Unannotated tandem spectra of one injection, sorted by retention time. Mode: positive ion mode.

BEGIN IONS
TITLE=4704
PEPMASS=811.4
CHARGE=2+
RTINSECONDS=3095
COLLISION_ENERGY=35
1222.6 5
1221.6 6
1166.5 4
1165.6 12
1164.5 15
1066.5 4
1065.5 7
995.5 2
994.4 3
801.7 5
793.7 8
792.8 2
789.0 4
788.2 17
737.5 14
736.7 100
728.2 5
723.5 3
722.7 13
681.0 8
680.2 51
666.6 10
665.9 7
308.2 3
END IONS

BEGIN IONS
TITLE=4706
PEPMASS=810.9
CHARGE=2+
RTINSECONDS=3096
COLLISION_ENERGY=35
1222.6 5
1221.6 7
1166.6 2
1165.6 10
1164.6 18
1066.5 4
1065.5 8
994.5 4
801.8 3
794.0 3
793.2 8
788.1 19
737.4 8
736.6 100
727.7 5
722.6 14
680.5 25
679.8 33
666.2 14
308.2 2
END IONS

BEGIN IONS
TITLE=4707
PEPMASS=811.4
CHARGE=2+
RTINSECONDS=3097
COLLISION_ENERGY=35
1222.6 5
1221.6 6
1166.6 4
1165.6 12
1164.6 15
1066.5 4
1065.5 7
995.5 2
994.5 4
801.8 5
794.1 5
793.2 7
789.1 4
788.2 18
737.5 16
736.7 100
728.6 2
727.8 5
723.5 2
722.7 12
681.0 9
680.2 51
666.6 9
665.9 6
456.3 2
308.2 2
END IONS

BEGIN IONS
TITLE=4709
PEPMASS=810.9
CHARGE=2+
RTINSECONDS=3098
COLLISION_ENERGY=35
1222.6 4
1221.6 6
1165.6 8
1164.5 16
1066.5 3
1065.5 7
994.5 3
801.7 3
793.9 3
793.2 9
788.5 9
787.9 11
736.6 100
728.1 4
723.1 6
722.5 9
681.0 4
680.0 48
666.1 14
456.2 2
308.2 2
END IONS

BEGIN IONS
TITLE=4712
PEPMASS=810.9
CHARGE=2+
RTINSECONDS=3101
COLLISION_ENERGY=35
1222.6 8
1221.6 10
1166.7 4
1165.5 13
1164.5 28
1066.5 9
1065.5 12
995.6 3
994.5 6
802.0 3
794.1 7
793.2 13
788.5 15
787.9 18
737.0 75
736.4 100
727.8 6
722.7 25
681.1 9
680.1 86
671.4 3
667.1 2
666.2 23
555.5 2
538.3 2
456.4 4
439.2 2
308.2 3
END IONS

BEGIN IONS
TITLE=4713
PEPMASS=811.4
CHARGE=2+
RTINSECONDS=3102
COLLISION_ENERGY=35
1223.6 2
1222.6 6
1221.6 5
1166.6 4
1165.6 13
1164.5 13
1066.5 6
1065.5 6
995.5 3
994.5 3
801.8 5
794.0 7
793.3 6
789.0 5
788.2 20
737.5 20
736.7 100
728.5 3
727.8 3
723.7 4
722.8 14
681.1 9
680.2 49
679.6 2
666.5 10
665.8 4
308.2 3
END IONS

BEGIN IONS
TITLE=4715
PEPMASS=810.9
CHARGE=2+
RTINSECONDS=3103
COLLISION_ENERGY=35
1222.7 4
1221.6 7
1165.6 9
1164.5 17
1066.5 4
1065.4 7
994.4 4
801.7 4
793.6 8
792.9 3
788.2 19
737.5 8
736.6 100
727.8 5
722.7 15
680.5 27
679.8 29
666.5 7
665.9 7
308.2 3
END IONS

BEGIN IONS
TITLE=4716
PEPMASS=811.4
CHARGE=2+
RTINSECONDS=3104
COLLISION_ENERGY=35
1222.6 5
1221.6 6
1166.6 3
1165.6 11
1164.5 14
1066.5 5
1065.5 7
995.4 2
994.5 3
801.9 7
794.0 6
793.3 7
789.1 5
788.2 18
737.5 16
736.7 100
728.5 2
727.8 4
723.1 11
722.4 6
680.5 31
679.9 27
667.0 3
666.2 13
308.2 3
END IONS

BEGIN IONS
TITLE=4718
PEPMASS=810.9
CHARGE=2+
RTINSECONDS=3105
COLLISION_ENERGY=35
1358.6 2
1222.6 8
1221.5 13
1166.6 2
1165.5 16
1164.5 31
1066.6 6
1065.5 14
995.5 3
994.4 7
801.6 5
794.0 7
793.2 10
789.0 3
788.1 35
737.0 85
736.4 100
728.3 4
727.7 8
723.1 12
722.4 9
680.9 9
680.1 92
671.2 2
666.9 2
666.1 21
538.5 2
456.3 3
439.2 3
308.2 6
END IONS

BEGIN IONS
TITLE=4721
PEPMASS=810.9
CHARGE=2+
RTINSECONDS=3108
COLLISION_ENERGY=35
1358.6 3
1222.6 9
1221.6 11
1166.6 2
1165.5 14
1164.5 26
1066.5 6
1065.5 13
995.6 3
994.4 6
801.8 5
794.0 5
793.3 11
788.6 16
787.9 19
737.0 69
736.4 100
727.7 9
722.6 22
681.1 7
680.1 87
671.2 3
667.0 2
666.1 23
555.3 2
538.3 3
456.3 3
439.2 2
308.2 4
END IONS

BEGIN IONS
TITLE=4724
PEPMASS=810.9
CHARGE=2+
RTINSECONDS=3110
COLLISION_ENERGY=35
1222.6 4
1221.6 8
1165.6 9
1164.5 18
1066.5 4
1065.5 8
994.5 3
801.7 3
793.6 9
792.8 3
789.0 3
788.1 19
737.5 8
736.6 100
728.1 5
727.5 3
722.7 15
680.5 29
679.8 30
666.5 6
665.9 9
456.2 2
308.2 3
END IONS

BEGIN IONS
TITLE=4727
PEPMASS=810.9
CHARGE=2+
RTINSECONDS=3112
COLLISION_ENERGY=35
1222.6 4
1221.5 8
1166.7 2
1165.5 8
1164.5 16
1066.5 4
1065.5 7
994.5 4
801.7 3
794.0 3
793.2 7
788.5 9
787.9 11
737.4 7
736.6 100
727.7 4
722.6 14
680.5 22
679.9 30
666.1 14
308.3 3
END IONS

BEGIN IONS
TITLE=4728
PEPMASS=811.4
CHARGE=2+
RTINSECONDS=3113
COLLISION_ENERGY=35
1222.6 6
1221.6 6
1166.5 3
1165.6 12
1164.5 13
1066.5 5
1065.5 6
995.4 2
994.5 4
801.8 5
794.0 5
793.2 5
789.0 4
788.2 19
737.5 17
736.7 100
728.6 3
727.8 4
723.6 2
722.8 14
681.1 9
680.2 52
666.5 12
665.9 6
308.3 3
END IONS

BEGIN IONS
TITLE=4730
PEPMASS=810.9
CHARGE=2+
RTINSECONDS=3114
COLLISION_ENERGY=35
1222.7 5
1221.6 8
1166.6 3
1165.6 11
1164.5 19
1066.6 4
1065.5 8
995.5 3
994.4 4
802.0 4
794.0 4
793.2 9
788.6 11
787.9 10
737.5 10
736.6 100
728.5 3
727.7 5
723.1 8
722.4 9
680.5 28
679.8 30
666.9 2
666.1 15
308.1 3
END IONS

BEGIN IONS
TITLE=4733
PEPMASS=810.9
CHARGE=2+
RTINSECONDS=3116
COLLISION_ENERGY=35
1222.6 8
1221.6 13
1165.6 14
1164.5 27
1066.5 6
1065.5 13
995.5 3
994.5 6
801.7 6
793.6 11
792.8 5
788.5 15
787.9 17
780.3 2
737.0 70
736.4 100
728.5 2
727.7 8
723.5 2
722.6 22
680.5 35
679.9 53
671.5 3
666.1 22
538.3 3
456.2 3
439.2 2
308.2 4
END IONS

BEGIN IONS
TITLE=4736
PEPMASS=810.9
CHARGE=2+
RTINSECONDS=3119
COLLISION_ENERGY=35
1222.6 4
1221.6 8
1166.7 2
1165.6 9
1164.5 17
1066.5 4
1065.5 7
994.5 4
801.6 3
794.1 4
793.2 8
789.0 3
788.1 19
780.3 2
737.5 10
736.6 100
728.0 4
727.4 2
722.7 11
680.5 21
679.9 32
666.1 11
538.2 2
456.2 2
308.3 3
END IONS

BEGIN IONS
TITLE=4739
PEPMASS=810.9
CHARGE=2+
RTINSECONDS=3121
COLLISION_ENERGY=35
1358.7 2
1222.5 6
1221.5 13
1166.6 3
1165.5 13
1164.5 30
1066.5 7
1065.4 11
995.6 4
994.5 5
801.6 6
794.1 4
793.2 11
788.6 16
787.9 19
780.4 2
764.4 2
737.0 76
736.4 100
728.4 2
727.7 9
722.6 21
681.0 10
680.1 77
671.1 3
667.0 3
666.1 19
538.3 3
456.2 3
439.3 2
308.2 4
END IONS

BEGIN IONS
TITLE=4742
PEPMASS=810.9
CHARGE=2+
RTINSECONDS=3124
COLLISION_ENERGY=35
1222.6 8
1221.6 15
1166.6 3
1165.6 16
1164.5 30
1066.5 6
1065.5 12
995.5 2
994.5 8
801.7 6
794.1 4
793.3 15
789.0 3
788.1 29
780.3 2
737.0 79
736.4 100
728.6 2
727.7 8
722.6 22
680.5 38
679.9 53
667.1 2
666.1 20
555.3 3
538.3 3
456.2 3
439.2 2
308.2 5
END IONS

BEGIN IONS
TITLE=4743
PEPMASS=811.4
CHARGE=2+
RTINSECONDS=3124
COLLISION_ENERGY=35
1222.6 6
1221.6 5
1166.6 3
1165.6 12
1164.5 15
1066.6 5
1065.5 6
995.5 2
994.5 3
801.8 7
794.1 5
793.2 6
789.0 5
788.2 18
737.5 17
736.7 100
728.6 2
727.8 4
723.5 3
722.7 14
680.5 36
679.8 24
667.0 2
666.2 13
308.2 2
END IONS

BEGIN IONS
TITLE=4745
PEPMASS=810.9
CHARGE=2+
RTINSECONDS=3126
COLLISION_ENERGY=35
1222.7 5
1221.6 7
1166.6 2
1165.6 9
1164.5 18
1066.5 4
1065.5 8
994.5 5
802.1 3
793.7 8
792.8 3
788.5 7
787.9 11
737.4 8
736.6 100
727.7 5
723.0 7
722.3 9
680.5 23
679.9 38
666.9 2
666.0 15
456.2 2
439.3 2
308.2 2
END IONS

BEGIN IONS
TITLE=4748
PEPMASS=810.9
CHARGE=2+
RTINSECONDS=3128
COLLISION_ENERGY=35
1223.6 2
1222.6 6
1221.5 12
1166.6 3
1165.6 14
1164.6 28
1066.5 6
1065.5 12
995.5 3
994.5 6
801.9 6
794.1 4
793.4 9
792.8 5
788.6 12
787.9 19
737.0 68
736.4 100
728.6 2
727.7 8
723.0 12
722.4 14
680.5 34
679.9 50
671.3 3
666.0 21
626.3 2
538.3 2
456.2 3
421.3 2
308.3 4
END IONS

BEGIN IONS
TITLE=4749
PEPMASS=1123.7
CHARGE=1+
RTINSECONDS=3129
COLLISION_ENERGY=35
1105.7 24
1095.6 4
1066.6 3
1065.6 100
1037.7 4
994.6 7
863.5 2
END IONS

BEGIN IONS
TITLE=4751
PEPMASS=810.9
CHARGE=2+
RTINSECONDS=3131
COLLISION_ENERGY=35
1222.6 5
1221.6 7
1166.7 3
1165.6 11
1164.5 18
1066.5 4
1065.5 8
995.6 2
994.5 4
801.7 5
794.1 4
793.4 5
792.8 3
789.0 2
788.2 17
737.5 10
736.6 100
727.7 5
723.0 7
722.4 6
681.0 5
680.1 49
666.2 16
456.3 2
308.2 3
END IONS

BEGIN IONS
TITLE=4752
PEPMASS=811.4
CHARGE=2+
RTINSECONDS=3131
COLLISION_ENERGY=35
1223.6 4
1222.6 7
1221.6 5
1166.5 4
1165.6 16
1164.6 12
1067.4 2
1066.4 7
1065.5 5
995.5 4
994.5 4
802.5 2
801.8 3
794.1 6
793.3 6
789.0 7
788.3 13
737.5 20
736.7 100
728.1 5
723.5 3
722.8 11
680.6 40
679.9 20
667.1 4
666.3 13
456.3 2
308.2 3
END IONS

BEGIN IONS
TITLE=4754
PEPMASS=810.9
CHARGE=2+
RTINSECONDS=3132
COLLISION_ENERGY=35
1222.7 7
1221.6 13
1166.6 3
1165.6 17
1164.5 27
1163.9 2
1066.5 6
1065.5 12
995.5 4
994.5 6
801.7 8
793.9 4
793.3 12
788.5 17
787.9 17
779.4 2
737.0 75
736.4 100
728.6 3
727.8 8
723.4 3
722.6 21
680.5 46
679.9 50
671.7 2
666.9 3
666.1 25
626.4 2
555.4 2
538.4 2
456.3 4
439.3 3
421.3 2
308.2 5
END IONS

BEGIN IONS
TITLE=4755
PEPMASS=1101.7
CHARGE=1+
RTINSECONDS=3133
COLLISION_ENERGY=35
1083.6 27
1073.5 3
1043.6 18
988.6 4
970.5 6
892.5 5
891.4 9
873.5 2
859.5 2
834.5 2
745.3 3
665.3 100
647.3 29
632.4 3
607.4 8
598.4 2
536.3 2
514.3 3
504.3 5
486.3 10
485.3 18
391.3 3
339.3 6
END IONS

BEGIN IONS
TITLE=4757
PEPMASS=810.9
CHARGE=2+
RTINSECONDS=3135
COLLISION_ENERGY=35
1222.6 4
1221.6 7
1165.6 9
1164.5 17
1066.5 4
1065.5 8
994.5 4
801.7 3
793.6 7
792.9 4
788.1 16
737.5 7
736.6 100
727.7 4
722.6 14
680.5 21
679.8 33
666.1 15
308.2 2
END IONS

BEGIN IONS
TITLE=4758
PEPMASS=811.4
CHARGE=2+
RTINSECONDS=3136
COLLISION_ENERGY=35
1222.5 7
1221.6 3
1166.6 6
1165.6 21
1164.6 10
1066.5 9
1065.6 5
995.5 3
994.5 3
802.2 6
793.8 10
789.6 2
789.0 5
788.4 19
737.6 28
736.8 100
728.2 8
723.9 2
723.0 18
681.1 14
680.3 56
667.1 4
666.2 14
456.3 2
308.2 3
END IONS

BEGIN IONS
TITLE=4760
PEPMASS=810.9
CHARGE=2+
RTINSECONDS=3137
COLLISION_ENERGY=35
1222.6 8
1221.6 12
1165.6 14
1164.5 30
1066.5 6
1065.5 12
995.5 3
994.5 7
801.7 5
794.0 6
793.2 14
788.5 16
787.9 18
780.4 3
737.0 75
736.4 100
728.5 3
727.7 8
723.0 11
722.4 12
680.5 34
679.9 54
671.1 2
666.1 22
626.5 2
538.4 2
456.2 3
439.2 3
308.3 5
END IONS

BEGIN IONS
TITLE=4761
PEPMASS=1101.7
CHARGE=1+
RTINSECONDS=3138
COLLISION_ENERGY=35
1083.6 27
1043.4 19
988.5 3
970.5 4
892.3 7
891.4 6
859.4 2
745.3 2
665.3 100
647.3 28
632.3 3
607.4 8
598.4 3
536.4 2
514.3 3
504.2 4
486.3 7
485.3 16
391.2 3
339.3 6
END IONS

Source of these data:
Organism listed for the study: Eucommia ulmoides
Instrument: LTQ-FT (Thermo Fisher Scientific)
Sample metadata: tissue: leaf; isolate: KDRI2022_SE33_EU0001; organism: Eucommia ulmoides
Study: Eucommia ulmoides leaf metabolite analysis
Repository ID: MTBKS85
